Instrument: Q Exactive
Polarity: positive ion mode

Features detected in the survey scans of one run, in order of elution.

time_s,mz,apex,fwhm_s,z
545,213.160,5.8e4,24,-
546,152.032,2.2e5,10,-
546,73.789,1.7e5,15,-
546,244.165,1.4e5,7,-
548,147.027,4.5e5,12,-
548,151.048,3.7e5,10,-
548,130.076,1.7e5,9,-
549,147.066,4.0e5,19,-
549,686.096,3.7e5,16,-
549,185.032,2.9e5,13,-
549,477.163,2.4e5,9,-
549,150.084,1.7e5,19,-
549,331.093,1.4e5,13,-
551,85.052,4.2e5,20,-
551,130.059,3.5e5,15,-
551,75.031,2.9e5,12,-
551,235.634,2.0e5,7,-
551,345.077,1.6e5,10,-
552,123.055,3.8e5,22,-
552,73.790,3.2e5,10,-
552,409.076,1.9e5,35,-
552,279.159,1.0e5,41,-
553,80.049,1.5e5,17,-
555,332.561,2.7e5,16,-
555,126.022,2.3e5,22,-
555,127.061,1.5e5,12,-
555,82.065,1.4e5,15,-
555,190.107,1.3e5,23,-
556,130.067,3.7e5,15,-
558,133.065,3.4e5,16,-
558,266.087,1.7e5,25,-
558,70.029,1.3e5,15,-
559,155.043,4.7e5,12,-
559,361.182,4.6e5,12,-
559,492.114,4.5e5,13,-
559,130.034,3.0e5,23,-
559,848.132,1.9e5,22,-
559,220.081,1.2e5,7,-
559,111.055,1.0e5,20,-
561,473.119,2.1e5,12,-
